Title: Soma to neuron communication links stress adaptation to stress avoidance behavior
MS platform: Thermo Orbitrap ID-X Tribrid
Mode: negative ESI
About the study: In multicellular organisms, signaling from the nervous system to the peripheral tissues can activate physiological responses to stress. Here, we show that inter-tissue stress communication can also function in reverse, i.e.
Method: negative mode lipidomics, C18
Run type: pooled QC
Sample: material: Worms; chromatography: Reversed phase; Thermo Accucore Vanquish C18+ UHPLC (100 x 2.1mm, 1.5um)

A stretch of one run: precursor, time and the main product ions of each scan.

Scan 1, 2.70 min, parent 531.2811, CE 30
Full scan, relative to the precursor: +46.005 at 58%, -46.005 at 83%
59.014 [100.0] 79.976 [83.3] 133.997 [85.8] 449.422 [89.6]

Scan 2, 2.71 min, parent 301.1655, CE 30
59.014 [100.0] 87.009 [20.8] 147.835 [18.0]

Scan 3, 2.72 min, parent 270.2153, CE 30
68.991 [32.1] 270.215 [100.0]

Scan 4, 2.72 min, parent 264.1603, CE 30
51.638 [13.3] 97.030 [15.2] 110.215 [11.9] 125.839 [14.3] 153.375 [12.4] 264.160 [100.0]

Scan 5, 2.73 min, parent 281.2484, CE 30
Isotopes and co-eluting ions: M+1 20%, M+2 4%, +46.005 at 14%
237.223 [0.6] 281.249 [100.0]

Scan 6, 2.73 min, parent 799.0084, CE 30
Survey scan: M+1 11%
100.935 [77.4] 218.987 [100.0] 261.070 [68.9] 281.201 [68.5]

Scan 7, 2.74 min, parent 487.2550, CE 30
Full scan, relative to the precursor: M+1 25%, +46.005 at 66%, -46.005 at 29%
53.933 [20.5] 59.014 [31.6] 62.967 [17.6] 63.963 [27.3] 87.008 [20.2] 177.096 [100.0] 265.032 [17.8] 427.058 [25.7] 434.188 [21.1]

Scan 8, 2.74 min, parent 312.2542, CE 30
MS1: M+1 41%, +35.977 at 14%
59.014 [100.0] 62.019 [52.0] 70.030 [85.4] 190.807 [53.6] 223.207 [55.5]

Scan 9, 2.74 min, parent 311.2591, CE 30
114.913 [16.8] 167.966 [15.9] 178.958 [19.3] 271.106 [17.6] 311.261 [100.0]

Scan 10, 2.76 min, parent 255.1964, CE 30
180.821 [5.9] 255.197 [100.0]

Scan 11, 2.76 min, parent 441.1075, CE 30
59.014 [24.3] 98.066 [15.2] 166.159 [12.6] 357.015 [20.9] 396.297 [100.0] 397.300 [16.7] 425.076 [70.7]

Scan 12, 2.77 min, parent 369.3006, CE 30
53.990 [16.5] 59.014 [19.7] 116.949 [16.0] 190.951 [16.7] 192.094 [13.4] 351.289 [25.6] 369.303 [100.0]

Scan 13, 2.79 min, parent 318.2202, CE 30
59.014 [100.0] 146.129 [33.9] 167.889 [29.8] 204.873 [25.7] 204.899 [35.9] 235.975 [43.3]

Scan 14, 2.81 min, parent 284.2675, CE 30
76.825 [9.3] 84.307 [9.8] 106.072 [9.7] 133.891 [9.4] 182.547 [9.8] 284.267 [100.0]

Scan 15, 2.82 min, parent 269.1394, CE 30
72.993 [100.0]

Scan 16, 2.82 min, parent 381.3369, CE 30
59.014 [45.9] 299.261 [42.8] 381.341 [100.0]

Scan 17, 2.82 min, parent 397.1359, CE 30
167.163 [11.8] 225.008 [100.0] 274.920 [14.1]

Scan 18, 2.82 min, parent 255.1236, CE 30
187.238 [90.9] 255.122 [100.0]

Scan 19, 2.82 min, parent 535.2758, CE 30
59.014 [27.8] 59.059 [24.2] 101.978 [26.5] 281.250 [100.0]

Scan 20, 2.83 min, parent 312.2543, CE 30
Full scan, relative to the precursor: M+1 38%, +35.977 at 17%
58.009 [32.7] 59.014 [76.1] 70.030 [100.0] 95.913 [30.0] 181.088 [29.7]

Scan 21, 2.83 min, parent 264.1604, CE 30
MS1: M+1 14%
55.073 [5.8] 80.931 [6.2] 152.058 [7.4] 214.058 [6.3] 264.160 [100.0]

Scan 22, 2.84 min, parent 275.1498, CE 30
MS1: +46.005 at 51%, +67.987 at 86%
59.014 [58.0] 87.009 [55.1] 143.072 [38.9] 275.152 [100.0]

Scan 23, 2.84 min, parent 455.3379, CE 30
59.014 [100.0] 78.919 [80.6] 99.098 [24.8] 130.875 [24.5] 221.837 [25.4] 437.366 [29.6]

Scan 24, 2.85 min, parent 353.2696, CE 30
53.495 [75.8] 57.462 [84.1] 88.833 [100.0] 102.358 [67.6] 128.774 [77.9] 144.795 [80.0] 151.709 [73.0] 297.977 [93.3]

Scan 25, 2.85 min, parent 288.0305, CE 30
59.014 [100.0] 97.066 [5.6] 203.973 [15.9] 227.973 [9.6]

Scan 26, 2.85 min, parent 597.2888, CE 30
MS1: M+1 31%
160.824 [87.5] 189.882 [100.0] 307.837 [99.4] 546.964 [91.2]

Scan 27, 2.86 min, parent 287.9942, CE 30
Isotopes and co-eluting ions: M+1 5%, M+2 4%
59.014 [100.0] 203.973 [9.1] 227.974 [10.2]

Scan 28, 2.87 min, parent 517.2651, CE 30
59.014 [73.3] 61.989 [100.0] 84.921 [42.7] 122.074 [53.9] 215.093 [85.4] 295.068 [54.8] 424.006 [49.0]

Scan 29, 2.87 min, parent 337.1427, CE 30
67.356 [84.0] 71.856 [77.5] 94.796 [82.0] 176.924 [100.0] 255.197 [95.8]

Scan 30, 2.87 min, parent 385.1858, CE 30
59.014 [100.0] 66.028 [39.4] 108.858 [37.1]

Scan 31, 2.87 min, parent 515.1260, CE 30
59.014 [27.5] 61.988 [21.7] 225.007 [100.0] 293.071 [75.5] 510.579 [20.5]

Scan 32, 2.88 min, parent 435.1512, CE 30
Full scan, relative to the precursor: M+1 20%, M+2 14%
59.014 [11.3] 113.061 [1.1] 351.060 [3.4] 419.125 [4.4] 435.152 [100.0]

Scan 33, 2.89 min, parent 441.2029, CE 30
59.014 [7.7] 396.300 [8.5] 397.303 [6.1] 425.074 [20.3] 427.272 [2.8] 441.203 [100.0]

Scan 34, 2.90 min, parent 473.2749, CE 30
59.014 [100.0] 127.077 [30.1] 143.071 [31.3] 171.103 [63.0] 275.004 [28.2]

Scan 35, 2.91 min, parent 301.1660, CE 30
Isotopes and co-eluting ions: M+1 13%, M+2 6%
59.014 [1.1] 217.072 [10.7] 285.135 [6.0] 301.166 [100.0]

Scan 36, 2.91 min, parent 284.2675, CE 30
50.958 [9.9] 59.014 [9.0] 176.802 [9.4] 284.268 [100.0]

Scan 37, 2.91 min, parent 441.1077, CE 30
148.074 [14.7] 339.229 [17.6] 396.298 [100.0] 397.303 [24.8] 425.074 [64.0]

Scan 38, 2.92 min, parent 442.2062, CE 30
59.014 [7.8] 102.056 [7.7] 121.030 [9.4] 413.948 [8.1] 426.078 [15.3] 442.207 [100.0]

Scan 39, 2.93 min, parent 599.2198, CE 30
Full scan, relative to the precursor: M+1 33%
87.009 [66.7] 145.051 [100.0] 181.072 [29.1] 291.258 [28.4] 297.244 [75.8] 309.042 [30.6]

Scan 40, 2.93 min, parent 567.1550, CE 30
112.986 [11.7] 224.070 [11.9] 267.233 [100.0] 267.270 [4.1] 268.236 [30.3] 492.311 [40.5] 493.315 [27.3]

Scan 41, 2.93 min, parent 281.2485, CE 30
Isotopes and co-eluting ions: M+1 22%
199.170 [0.7] 281.249 [100.0]

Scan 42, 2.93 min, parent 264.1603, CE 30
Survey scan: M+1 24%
75.860 [5.2] 137.661 [4.6] 160.618 [5.0] 182.563 [5.6] 264.161 [100.0]

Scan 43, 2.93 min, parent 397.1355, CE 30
51.263 [9.3] 117.047 [9.3] 175.713 [8.4] 177.651 [9.9] 225.007 [100.0]

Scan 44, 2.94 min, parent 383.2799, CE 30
55.967 [54.2] 59.014 [75.8] 61.989 [77.0] 383.276 [100.0]

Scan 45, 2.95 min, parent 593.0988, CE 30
77.394 [95.6] 84.488 [100.0] 506.166 [87.0]

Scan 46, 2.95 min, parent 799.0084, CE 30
116.747 [84.1] 153.428 [78.9] 161.823 [68.0] 470.321 [73.0] 482.895 [100.0]

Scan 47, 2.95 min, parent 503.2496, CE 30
59.014 [77.1] 117.873 [51.1] 126.012 [31.7] 201.077 [61.6] 306.251 [100.0] 490.557 [41.4]

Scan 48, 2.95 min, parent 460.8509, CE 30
59.014 [84.7] 78.919 [33.5] 80.917 [100.0] 97.066 [19.8] 255.020 [14.2] 293.881 [10.0] 328.771 [9.6]

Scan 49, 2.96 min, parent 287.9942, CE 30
59.014 [100.0] 185.963 [7.6] 203.973 [9.6] 227.974 [11.5]

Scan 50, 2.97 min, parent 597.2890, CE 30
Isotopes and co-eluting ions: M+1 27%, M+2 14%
166.617 [94.3] 238.602 [98.0] 477.681 [100.0]

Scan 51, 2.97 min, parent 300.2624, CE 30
59.014 [7.7] 176.189 [4.9] 217.072 [100.0] 285.134 [77.0] 300.261 [24.2]

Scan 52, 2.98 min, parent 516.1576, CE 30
56.931 [37.5] 61.988 [100.0] 111.850 [33.1] 213.150 [44.3] 223.108 [33.8]

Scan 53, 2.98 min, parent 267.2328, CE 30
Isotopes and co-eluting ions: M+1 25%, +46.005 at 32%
69.955 [3.3] 267.233 [100.0]

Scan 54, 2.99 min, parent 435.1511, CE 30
59.014 [100.0] 387.970 [4.3] 435.152 [57.5]

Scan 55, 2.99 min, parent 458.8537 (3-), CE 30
148.002 [72.4] 152.561 [79.9] 228.304 [79.5] 285.978 [81.2] 566.294 [93.5] 1157.592 [100.0]

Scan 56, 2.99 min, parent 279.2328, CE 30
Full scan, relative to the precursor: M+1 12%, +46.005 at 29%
84.515 [8.7] 85.085 [8.5] 96.323 [7.4] 256.680 [8.4] 279.232 [100.0]

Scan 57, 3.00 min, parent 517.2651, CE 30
59.014 [100.0] 145.822 [64.2] 242.737 [63.7] 509.507 [64.6]

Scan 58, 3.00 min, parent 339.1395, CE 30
52.790 [86.4] 67.932 [98.5] 89.577 [100.0] 121.538 [87.7]

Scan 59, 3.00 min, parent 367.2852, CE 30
59.014 [74.3] 66.891 [57.2] 100.927 [48.3] 367.280 [100.0]

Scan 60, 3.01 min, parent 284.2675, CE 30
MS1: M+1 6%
57.035 [12.7] 92.913 [12.0] 262.949 [11.3] 284.267 [100.0]
